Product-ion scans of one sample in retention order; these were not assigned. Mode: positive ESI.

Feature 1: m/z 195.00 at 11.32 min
moz = [77.04,95.05,119.08,121.03,149.08,153.05,163.07,195.08]
rel = [13,15,33,100,55,75,77,42]

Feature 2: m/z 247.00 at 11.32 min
moz = [101.06,115.07,128.87,145.11,229.19,246.86,247.02,247.10,247.17]
rel = [9,15,10,11,14,74,32,100,32]

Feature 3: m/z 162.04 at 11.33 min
moz = [70.06,73.03,102.95,116.07,162.06,162.08,162.13]
rel = [35,100,8,68,7,40,4]

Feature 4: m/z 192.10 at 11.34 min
moz = [55.93,56.94,72.94,73.03,91.05,119.05,132.90,145.93,150.91,192.14]
rel = [3,10,11,11,37,91,29,21,16,100]

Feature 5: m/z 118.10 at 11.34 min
moz = [55.93,56.94,58.06,59.07,59.93,71.93,72.94,76.93,89.94,98.96,100.93,118.09]
rel = [36,7,63,18,4,36,100,10,21,7,3,56]

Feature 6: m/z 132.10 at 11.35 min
moz = [55.93,56.93,56.94,62.93,71.93,72.93,72.94,73.94,89.94,90.90,90.94,90.97,103.95,113.95,131.93]
rel = [44,7,6,22,16,9,33,20,24,100,11,7,13,10,23]

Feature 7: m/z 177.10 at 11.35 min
moz = [55.93,56.94,59.93,65.04,71.93,72.94,77.03,89.94,89.95,90.90,94.90,96.96,100.94,117.93,121.10,124.97,128.05,129.06,129.08,130.97,131.09,135.92,135.93,149.02,158.97,159.12,177.10,177.12]
rel = [83,16,11,12,37,94,19,14,27,14,68,80,15,100,8,40,25,16,8,25,50,89,72,66,36,18,38,77]

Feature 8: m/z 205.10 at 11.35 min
moz = [119.08,129.06,130.92,205.12]
rel = [100,35,70,66]

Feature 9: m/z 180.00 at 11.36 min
moz = [180.10,180.18]
rel = [100,100]

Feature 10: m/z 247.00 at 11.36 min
moz = [124.08,141.01,172.87,201.05,205.93,219.06,246.87,247.09,247.16]
rel = [10,3,8,40,12,17,20,100,78]

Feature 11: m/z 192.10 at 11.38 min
moz = [55.93,56.94,72.94,73.03,91.05,100.93,109.90,119.05,150.91,178.92,192.14]
rel = [11,9,29,7,29,13,12,66,37,31,100]

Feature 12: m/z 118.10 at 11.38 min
moz = [55.93,56.94,58.07,59.07,59.93,61.93,71.93,72.94,76.93,89.94,117.94,118.09]
rel = [32,3,82,11,13,3,47,100,5,34,2,57]

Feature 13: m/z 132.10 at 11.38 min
moz = [55.94,56.93,62.93,71.93,71.93,72.93,73.93,89.94,90.90,90.94,103.95,103.96,113.96,131.93,131.94]
rel = [31,5,20,18,4,40,9,22,100,20,6,2,11,8,12]

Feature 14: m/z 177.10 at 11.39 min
moz = [55.93,59.93,71.93,72.94,90.90,91.05,94.90,96.96,115.05,117.93,135.93,149.02]
rel = [78,24,10,57,6,24,74,48,13,20,100,68]

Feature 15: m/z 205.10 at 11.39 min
moz = [55.93,57.07,205.09,205.10,205.12]
rel = [24,8,100,46,77]

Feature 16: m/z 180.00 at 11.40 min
moz = [130.94,180.15]
rel = [24,100]

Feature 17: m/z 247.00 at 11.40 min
moz = [124.09,141.02,143.08,172.86,218.87,247.10,247.14,247.25]
rel = [23,11,5,47,13,100,89,64]

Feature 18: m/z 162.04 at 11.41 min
moz = [70.06,72.81,73.03,98.96,116.07,144.06,162.08,162.10,162.12]
rel = [11,2,100,3,33,29,28,7,4]

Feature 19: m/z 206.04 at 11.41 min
moz = [73.03]
rel = [100]

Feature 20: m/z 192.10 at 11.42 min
moz = [72.93,72.94,91.05,119.05,132.90,133.91,134.10,145.93,150.90,192.14]
rel = [9,26,39,22,36,12,48,12,51,100]

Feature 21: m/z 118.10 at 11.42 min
moz = [55.93,56.94,57.93,58.06,59.07,59.93,71.93,72.94,76.93,89.94,118.09]
rel = [35,7,4,70,16,3,34,100,16,24,60]

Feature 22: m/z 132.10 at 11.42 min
moz = [55.93,56.94,62.93,62.98,71.93,72.94,73.94,89.94,90.90,90.94,103.96,113.96,131.93]
rel = [24,3,37,3,14,27,24,2,100,5,12,8,29]

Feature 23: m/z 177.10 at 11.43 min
moz = [55.93,57.94,59.93,71.93,72.94,84.96,89.94,90.90,91.05,94.90,96.96,116.93,117.93,135.93,149.02,158.96,177.09]
rel = [53,10,3,18,64,16,8,20,8,90,21,23,69,100,48,21,28]

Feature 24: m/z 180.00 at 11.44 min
moz = [138.97,180.10]
rel = [100,57]

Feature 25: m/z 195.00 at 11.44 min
moz = [77.04,91.05,95.05,119.09,121.11,163.07,167.08,195.12]
rel = [28,46,16,9,9,41,21,100]

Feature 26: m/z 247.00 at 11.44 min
moz = [172.86,201.09,205.94,233.87,246.85,247.11,247.13,247.25]
rel = [12,13,13,9,34,34,100,41]

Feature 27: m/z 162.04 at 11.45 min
moz = [57.93,70.06,72.82,73.03,116.07,144.07,146.09,162.08,162.14]
rel = [3,14,3,100,39,5,14,55,25]

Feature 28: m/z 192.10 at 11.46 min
moz = [56.94,72.94,91.05,100.93,150.91,151.05,178.92,192.14]
rel = [15,9,29,10,46,6,100,48]

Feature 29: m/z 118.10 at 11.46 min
moz = [55.93,58.06,59.07,61.93,68.95,71.93,72.94,76.93,89.94,118.08]
rel = [28,66,19,3,3,40,100,3,22,64]

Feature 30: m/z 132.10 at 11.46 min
moz = [55.93,55.94,56.93,56.94,61.93,62.93,63.93,71.93,71.93,72.93,72.94,73.93,89.94,90.62,90.90,90.94,103.96,131.93,131.97]
rel = [10,3,2,2,6,24,5,9,13,5,19,4,15,3,100,13,6,23,18]

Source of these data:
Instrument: ABI Sciex 5600 TripleTOF
Preparation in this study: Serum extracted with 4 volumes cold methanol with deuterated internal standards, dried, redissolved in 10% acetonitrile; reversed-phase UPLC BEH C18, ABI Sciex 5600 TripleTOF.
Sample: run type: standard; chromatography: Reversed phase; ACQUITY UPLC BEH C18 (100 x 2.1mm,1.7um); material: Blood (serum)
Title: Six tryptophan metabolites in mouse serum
